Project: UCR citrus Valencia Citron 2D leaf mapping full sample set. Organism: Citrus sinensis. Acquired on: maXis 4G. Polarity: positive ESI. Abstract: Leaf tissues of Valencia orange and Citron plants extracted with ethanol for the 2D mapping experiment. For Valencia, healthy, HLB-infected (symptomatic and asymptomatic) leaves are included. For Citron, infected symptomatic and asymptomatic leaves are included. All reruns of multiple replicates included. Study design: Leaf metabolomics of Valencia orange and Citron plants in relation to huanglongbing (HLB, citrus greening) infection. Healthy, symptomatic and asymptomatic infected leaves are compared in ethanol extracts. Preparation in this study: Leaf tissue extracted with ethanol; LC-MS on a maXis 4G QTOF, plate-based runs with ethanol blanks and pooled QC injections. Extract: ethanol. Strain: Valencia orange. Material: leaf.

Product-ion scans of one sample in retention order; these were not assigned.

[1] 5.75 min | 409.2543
#m/z,Relative
409.259,100
349.209,12
203.157,11
115.070,10
149.088,10
288.115,8
390.042,8
175.128,7
369.163,7
117.091,7
368.171,7
391.127,6
279.107,5
407.163,5
299.056,4

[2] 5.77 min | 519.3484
#m/z,Relative
519.354,100
507.492,13
517.329,11
517.275,8
477.190,7
175.140,6
517.394,6
275.257,6
371.248,6
335.159,5
373.082,5
211.128,5
385.120,5
119.073,5
243.942,4
430.744,4
169.083,4
323.160,4
167.083,4
417.132,4
472.128,4
141.087,3
324.141,3
483.307,3
229.903,3
393.217,3
405.204,3
499.291,3

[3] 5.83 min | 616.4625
#m/z,Relative
616.469,100
233.175,56
117.090,54
175.134,41
599.429,38
600.443,34
349.261,22
118.110,14
275.188,14
234.176,13
291.213,13
173.117,12
603.731,12
613.315,12
295.118,11
212.939,10
215.130,10
425.306,10
133.098,10
548.234,10
549.701,10
135.099,9
350.872,9
419.040,9
537.125,9
592.475,9
117.067,8
251.132,8

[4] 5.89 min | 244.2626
#m/z,Relative
244.262,100
97.971,10
203.103,9
165.045,8
196.090,7
179.955,6
95.084,6

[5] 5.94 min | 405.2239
#m/z,Relative
405.224,100
117.091,25
357.058,10
347.076,5
403.147,5
375.071,4
286.062,4
254.111,4
390.105,3
237.089,3
175.135,3
81.069,3
177.049,3
332.063,3
357.694,3
175.069,2
289.039,2
314.029,2
317.028,2
361.090,2
101.095,2
205.121,2
210.035,2
237.139,2
329.060,2
375.041,2
376.059,2
401.004,2

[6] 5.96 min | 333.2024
#m/z,Relative
333.202,100
251.076,8
141.091,7
186.089,7
290.044,5
331.208,5
197.006,5
291.880,5
229.073,5
109.096,4
262.931,4
316.059,4

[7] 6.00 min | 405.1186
#m/z,Relative
405.121,100
211.025,17
375.068,17
347.072,16
293.250,15
403.135,13
259.081,11
375.012,11
264.099,10
284.167,9
101.094,8
333.057,8
154.994,7
376.080,7
389.116,7
403.365,7
183.041,7
165.060,6
233.175,6
269.037,6
287.070,6
289.029,6
332.059,6
357.069,6
389.091,6
277.071,6
336.183,6
349.078,6

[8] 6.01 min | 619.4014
#m/z,Relative
619.402,100
617.382,34
312.162,4
129.057,4
616.327,3
406.934,3
243.083,3
612.630,3
389.116,3
247.923,3
357.209,3
573.162,2
291.195,2
616.473,2
211.095,2
443.271,2
234.171,2
537.062,2
600.851,2
206.973,2
605.412,2
118.973,2
603.389,2
605.442,2
265.166,2
349.255,2
477.986,2
387.240,2

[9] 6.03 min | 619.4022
#m/z,Relative
619.401,100
617.384,12
616.269,2
605.431,2
233.954,2
566.626,2
117.089,1
266.135,1
186.962,1
247.904,1
329.192,1
603.237,1
605.360,1
503.324,1
118.092,1
615.473,1
501.275,1
616.458,1
606.411,1
475.038,1
260.189,1
509.236,1
616.518,1
139.069,1
123.109,1
250.257,1
279.199,1
527.510,1

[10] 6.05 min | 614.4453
#m/z,Relative
614.444,100
117.090,68
175.132,66
233.172,34
468.194,30
271.109,27
243.023,25
113.059,24
224.102,24
287.989,24
497.168,24
150.089,23
159.136,23
384.172,22
163.110,21
505.341,21
179.140,20
285.138,20
599.318,20
225.043,19
313.221,19
465.152,19
487.326,19
612.436,19
269.137,17
303.192,17
333.112,17
347.247,17

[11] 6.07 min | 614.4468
#m/z,Relative
614.446,100
175.128,69
233.172,51
249.060,45
235.975,44
393.124,44
117.096,40
211.091,34
468.709,33
415.265,32
447.298,31
153.016,29
444.100,29
115.070,28
608.293,27
184.125,26
334.965,26
181.101,25
303.104,24
526.020,24
224.024,22
249.185,22
231.154,21
349.266,21
413.080,21
429.276,21
562.354,21
611.287,21

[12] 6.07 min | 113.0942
#m/z,Relative
113.094,100
95.083,14
83.086,5
96.071,3

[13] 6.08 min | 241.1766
#m/z,Relative
81.031,100
153.088,85
142.059,32
241.173,23
139.073,22
183.139,19
140.073,17
143.065,11
110.062,9
184.075,8
235.038,8
133.095,7
112.012,6
184.135,6
178.941,5
153.015,5

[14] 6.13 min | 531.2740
#m/z,Relative
119.084,100
531.273,14
120.087,13
133.061,11
263.132,9
310.234,8
91.054,6
235.149,5
311.241,4
111.040,4
243.100,3
397.197,3
115.036,3
129.052,3
157.101,3
326.171,3
411.183,3
85.029,3
121.088,2
309.124,2
529.280,2
118.080,2
413.139,2

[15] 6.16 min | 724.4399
#m/z,Relative
437.192,100
438.198,21
462.121,9
313.215,8
415.217,8
179.982,7
417.083,7
325.092,7
405.170,7
224.869,6
373.081,6
229.139,6
561.377,6
686.282,6
233.060,6
257.186,6
359.059,6
504.844,6
559.348,6
196.034,5
113.020,5
150.132,5
722.371,5
182.972,5
675.309,5
706.328,5
355.133,4
359.206,4

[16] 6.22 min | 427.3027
#m/z,Relative
225.146,100
137.057,36
167.102,31
126.030,30
425.253,22
275.139,21
415.040,20
139.064,18
344.973,18
143.093,17
246.079,16
387.194,16
94.038,15
152.081,15
292.035,15
427.301,15
93.026,14
240.984,14
331.048,13
193.105,12
365.117,11
126.002,11
235.096,11
257.141,11
304.117,11
376.913,11
241.073,10
425.321,10

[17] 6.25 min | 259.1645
#m/z,Relative
259.168,100
136.080,17
150.132,13
169.117,11
174.991,10
187.114,9
163.112,8
135.120,5

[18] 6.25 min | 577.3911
#m/z,Relative
577.390,100
575.379,17
574.318,5
527.720,5
177.007,4
227.092,4
574.445,4
324.085,3
531.063,3
307.036,3
560.396,3
257.183,2
349.185,2
196.921,2
317.007,2
366.112,2
478.317,2
559.389,2
561.228,2
118.093,2
401.972,2
234.174,2
311.126,2
575.322,2
282.282,1
455.132,1
570.897,1
335.213,1

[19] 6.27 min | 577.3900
#m/z,Relative
577.389,100
575.366,10
574.304,3
175.140,2
429.156,2
416.050,2
523.222,2
117.098,2
291.015,2
271.150,2
287.186,1
513.259,1
520.920,1
352.257,1
570.570,1
574.357,1
453.286,1
352.186,1
322.045,1
357.202,1
404.228,1
392.030,1
575.186,1
311.116,1
575.304,1
148.052,1
263.079,1
570.649,1

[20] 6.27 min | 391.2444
#m/z,Relative
391.246,100
389.122,27
316.057,9
359.079,7
389.236,7
235.103,6
359.124,6
251.108,6
255.138,6
260.056,6
389.256,5
374.086,5
277.005,5
285.183,5
360.080,5
255.065,4
352.048,4
179.106,4
167.102,4
299.089,3
375.096,3

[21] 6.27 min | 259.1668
#m/z,Relative
259.166,100
118.736,9
222.116,5
119.532,4

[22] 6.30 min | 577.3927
#m/z,Relative
577.390,100
353.265,23
261.224,23
575.380,17
243.212,6
262.226,6
379.250,6
311.133,5
265.172,4
199.129,4
135.113,4
217.174,4
261.058,4
531.194,3
95.084,3
354.253,3
403.282,3
303.215,3
335.261,3
335.306,3
282.072,3
151.126,3
199.179,3
574.303,3
165.160,3
219.175,3
269.134,3
558.414,2

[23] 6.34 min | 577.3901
#m/z,Relative
577.390,100
575.374,19
243.211,10
261.227,7
571.033,7
99.042,6
227.129,6
353.095,6
378.938,5
177.050,5
308.851,5
260.204,5
122.067,4
149.098,4
464.248,4
575.238,4
335.256,4
541.250,4
137.132,4
353.259,4
381.240,4
544.649,4
570.194,4
147.025,3
421.187,3
575.313,3
574.396,3
432.181,3

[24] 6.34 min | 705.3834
#m/z,Relative
705.377,100
182.079,12
240.979,10
317.078,10
301.115,9
527.219,9
123.114,9
403.214,9
443.169,8
231.136,8
459.498,8
631.248,7
648.200,7
85.063,7
131.910,6
373.187,6
541.342,6
593.923,6
340.966,6
373.098,6
702.543,6
658.294,6
702.433,6
501.168,5
594.987,5
615.398,5
694.321,5
419.181,5

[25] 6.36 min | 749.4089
#m/z,Relative
749.408,100
87.045,12
287.117,10
188.074,8
566.199,8
292.049,8
292.228,6
307.117,6
437.118,6
355.161,6
373.206,6
408.300,6
521.345,6
127.035,5
319.174,5
393.179,5
270.155,5
639.360,5
657.595,5
745.439,5
121.064,5
155.064,5
511.219,5
626.213,5
639.111,5
641.184,5
425.249,4
165.089,4

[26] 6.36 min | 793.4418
#m/z,Relative
793.434,100
789.483,8
790.492,7
375.188,6
435.220,6
791.425,5
720.643,4
287.147,4
302.073,4
312.095,4
389.249,4
375.131,4
389.219,4
692.591,4
269.159,4
551.306,4
772.437,4
192.098,3
199.090,3
310.066,3
351.190,3
790.403,3
283.119,3
773.459,3
437.243,3
495.270,3
409.144,3
781.448,3

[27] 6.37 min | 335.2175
#m/z,Relative
335.217,100
333.202,16
271.842,10
299.069,9
278.076,8
99.083,7
319.214,7
212.100,6
287.040,6
264.127,6
276.879,6
101.060,6
225.148,6
290.149,6
318.131,6
253.185,6
268.262,6
277.128,6
145.117,5
149.050,5
89.060,5
253.132,5
301.221,5
299.217,5
124.120,5
175.130,5
304.118,5

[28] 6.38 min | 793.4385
#m/z,Relative
793.437,100
791.411,13
90.061,6
443.112,6
446.261,5
334.096,5
487.912,5
751.339,5
242.995,4
687.636,4
240.120,4
269.174,4
307.195,4
309.179,3
298.174,3
481.207,3
595.988,3
115.953,3
134.086,3
145.029,3
275.053,3
289.099,3
522.175,3
789.506,3
97.099,3
347.160,3
418.196,3
639.349,3

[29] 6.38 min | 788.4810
#m/z,Relative
788.486,100
771.441,82
89.058,70
134.103,40
371.040,36
223.123,35
390.242,35
700.923,35
526.215,33
417.183,32
356.086,31
389.227,31
135.116,29
374.138,29
659.464,27
313.113,26
579.206,26
131.088,25
479.223,25
220.069,24
236.106,24
246.109,23
389.096,23
594.918,23
128.064,21
721.404,21
771.912,21
136.938,20

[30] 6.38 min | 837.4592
#m/z,Relative
837.462,100
833.501,8
89.058,8
177.109,5
699.351,5
133.100,5
834.517,4
289.175,4
347.221,4
357.123,4
771.579,4
133.067,3
781.254,3
164.919,3
245.099,3
219.146,3
435.215,3
436.233,3
499.336,3
135.110,3
228.906,3
271.204,3
573.169,3
594.357,3
389.278,3
639.354,3
655.446,3
833.419,3

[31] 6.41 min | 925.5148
#m/z,Relative
922.007,100
925.513,31
923.021,19
677.977,11
247.933,7
321.927,4
921.563,4
245.936,4
789.993,4
175.985,3
433.941,3
565.943,3
227.926,3
431.943,3
678.978,3
250.926,3
89.060,3
248.917,2
435.223,2
922.567,2
563.254,2
212.913,2
543.966,2
337.933,2
168.974,2

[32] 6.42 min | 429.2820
#m/z,Relative
429.280,100
193.101,18
163.135,11
355.127,11
403.148,11
282.040,11
229.071,10
240.956,10
264.144,10
427.718,10
260.172,9
95.081,9
149.061,9
240.117,9
147.116,8
426.232,8
123.040,7
135.083,7
245.950,7
427.283,7
410.314,7
332.108,6
369.144,6
415.205,6
261.121,6
355.005,5

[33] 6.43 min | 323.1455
#m/z,Relative
323.147,100
131.085,14
171.115,14
321.109,10
238.878,9
246.112,9
178.016,8
195.133,8
260.013,8
113.094,8
181.070,8
175.971,7
228.061,7
268.266,7
303.192,7
143.092,7
194.130,7
285.027,7
85.062,7
120.055,7
225.040,7
291.156,7
89.059,7
222.112,7
283.091,7
287.099,7
287.161,7
179.012,6

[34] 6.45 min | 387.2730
#m/z,Relative
387.273,100
385.262,21
331.087,16
385.154,15
361.145,10
152.050,9
287.077,9
294.128,8
177.037,7
231.929,7
344.198,7
212.034,6
329.030,6
329.213,6
341.070,6
343.165,6
273.107,6
374.096,6
123.115,5
332.085,4

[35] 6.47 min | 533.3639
#m/z,Relative
533.366,100
531.264,12
334.721,8
119.086,7
121.099,7
531.300,7
205.123,7
236.198,7
223.115,6
395.124,6
410.250,6
150.965,6
329.918,6
428.708,6
165.008,5
200.069,5
284.987,5
341.193,5
438.269,5
489.223,5
351.139,5
530.453,3

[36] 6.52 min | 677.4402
#m/z,Relative
677.441,100
675.427,11
176.135,5
360.149,4
675.360,4
673.378,4
529.627,4
133.099,3
588.722,3
401.079,3
115.072,3
609.330,3
559.287,3
149.032,3
229.168,3
329.178,3
233.154,2
337.097,2
619.312,2
409.156,2
500.013,2
675.089,2
269.136,2
207.140,2
387.208,2
394.229,2
421.130,2
501.192,2

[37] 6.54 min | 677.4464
#m/z,Relative
677.444,100
675.430,6
230.109,2
117.092,2
378.120,2
123.082,2
267.034,2
325.053,2
620.413,2
159.079,1
211.112,1
532.270,1
253.144,1
562.362,1
605.366,1
235.886,1
435.015,1
530.238,1
569.827,1
441.091,1
370.110,1
558.704,1
599.583,1
674.647,1
529.228,1
610.225,1
118.094,1
186.055,1

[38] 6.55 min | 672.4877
#m/z,Relative
672.484,100
115.071,53
337.110,39
175.130,38
117.085,35
233.173,31
435.271,30
670.468,30
155.067,28
217.113,28
619.956,27
369.222,26
488.329,25
349.249,23
86.068,22
210.893,22
382.660,22
443.127,21
549.656,21
217.057,20
568.067,20
343.129,19
491.201,19
468.201,18
522.890,18
362.051,18
578.186,18
653.083,18

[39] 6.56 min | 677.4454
#m/z,Relative
677.445,100
675.422,5
503.316,3
674.497,2
333.216,1
276.110,1
505.349,1
379.093,1
202.129,1
661.848,1
675.930,1
82.942,1
156.038,1
224.016,1
293.037,1
297.051,1
177.141,1
195.103,1
239.152,1
275.971,1
93.071,1
317.016,1
358.116,1
407.107,1
539.091,1
555.163,1
205.129,1
217.109,1

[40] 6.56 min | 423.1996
#m/z,Relative
423.199,100
365.249,8
288.146,7
198.076,6
373.405,6
218.997,5
223.091,5
357.133,5
157.101,5
163.073,4
235.092,4
361.099,4
381.065,4
242.159,4
421.351,4
358.907,4
367.206,4
266.807,3

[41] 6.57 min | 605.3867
#m/z,Relative
605.384,100
603.404,14
537.626,6
301.987,6
399.132,6
200.114,5
218.104,5
272.043,5
283.083,5
95.080,5
225.205,5
450.457,5
603.349,5
332.217,5
406.252,5
444.069,5
170.983,5
232.148,5
282.173,5
602.382,4
565.170,4
101.058,4
269.070,4
317.171,4
367.120,4
512.002,4
199.171,4
352.991,4

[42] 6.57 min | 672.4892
#m/z,Relative
672.492,100
117.089,89
190.110,58
175.135,57
357.152,46
394.253,38
324.141,34
398.665,34
551.034,34
364.140,32
513.348,32
364.997,31
351.094,30
373.988,30
607.223,30
399.711,28
297.917,27
447.260,27
644.509,27
606.375,26
609.270,26
636.131,26
149.057,24
210.946,24
320.228,24
353.029,24
355.203,24
356.960,24

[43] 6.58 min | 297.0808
#m/z,Relative
283.030,100
266.996,68
281.050,66
225.041,40
248.986,27
265.017,26
227.026,16
282.051,13
284.036,13
266.016,13
267.998,12
226.039,10
285.028,10
297.082,9
207.030,8
209.011,8
223.024,7
286.029,6
190.992,5
268.981,5
210.993,5
249.990,5
194.994,4
229.003,4
247.012,4
208.034,3
192.999,3
282.253,3

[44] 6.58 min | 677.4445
#m/z,Relative
677.443,100
393.254,3
353.069,2
675.433,2
144.963,2
611.366,2
115.074,2
416.188,2
455.235,2
672.916,2
675.401,2
503.318,2
175.141,2
362.272,2
494.331,2
636.234,2
241.001,2
403.020,2
425.196,2
287.153,2
293.256,2
331.204,2
370.014,2
356.906,1
390.187,1
642.215,1
291.217,1
352.257,1

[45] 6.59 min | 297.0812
#m/z,Relative
283.028,100
281.051,91
225.042,69
266.998,53
265.016,29
209.010,24
248.989,19
284.027,18
297.080,17
223.027,12
267.998,11
207.031,10
285.025,9
282.050,9
227.040,8
210.993,7
228.018,7
91.054,6
268.999,6
266.019,5
210.005,5
250.984,5
266.035,4
243.101,4
226.042,3
97.065,3
229.001,3
282.194,3

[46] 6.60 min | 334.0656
#m/z,Relative
223.062,100
225.044,77
299.060,43
186.024,35
227.038,31
226.043,28
209.012,28
207.034,21
224.062,17
227.017,16
334.063,16
298.072,16
332.202,16
187.029,15
281.053,15
301.056,14
196.031,14
224.009,12
300.066,12
297.078,11
195.024,11
245.030,10
283.027,10
167.008,8
332.233,8
225.997,7
269.293,7
93.034,7

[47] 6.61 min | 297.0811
#m/z,Relative
283.030,100
281.052,98
225.043,86
266.998,68
265.017,29
226.043,28
266.014,25
267.992,23
209.007,21
248.992,21
282.059,19
190.993,15
285.025,15
207.031,12
229.013,11
297.081,11
210.996,10
192.978,10
111.033,9
211.989,8
237.187,8
268.995,8
195.022,7
205.013,7
75.026,7
177.984,7
91.053,7
97.990,7

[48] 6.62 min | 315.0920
#m/z,Relative
225.041,100
223.062,91
299.063,36
226.043,20
207.032,17
224.060,15
190.999,15
209.013,12
281.048,10
266.995,10
300.061,9
227.037,9
283.029,6
210.007,6
265.020,4
301.062,4
248.988,4
297.084,4
149.062,3
266.022,3
222.999,3
228.006,3
282.085,3
105.030,2
212.982,2
268.945,2
186.027,2
191.056,2

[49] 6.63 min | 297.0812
#m/z,Relative
281.050,100
283.028,64
225.044,58
266.997,50
297.083,24
248.990,24
277.217,23
265.017,23
282.049,21
227.023,20
207.036,19
223.064,19
295.151,18
284.028,17
294.075,16
109.028,14
165.081,13
285.098,12
211.119,11
220.145,11
284.008,11
294.102,11
94.035,10
228.997,10
231.178,10
264.176,10
209.017,10
260.156,10

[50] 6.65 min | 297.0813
#m/z,Relative
283.031,100
281.048,77
225.040,56
266.999,40
229.005,33
265.019,25
208.105,24
259.043,21
266.025,21
284.035,21
84.957,21
221.178,20
162.194,20
201.167,19
91.053,18
191.021,18
109.078,18
166.091,17
273.077,17
235.738,16
257.107,16
275.175,16
180.940,15
270.073,15
273.180,15
140.114,14
153.965,14
182.932,14

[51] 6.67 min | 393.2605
#m/z,Relative
393.259,100
391.243,25
97.092,16
322.097,16
269.102,14
263.136,12
222.979,11
304.847,10
191.140,10
291.059,10
165.091,9
241.137,8
391.206,8
197.121,7
266.130,7
345.099,7
147.079,7
383.022,7
219.177,5
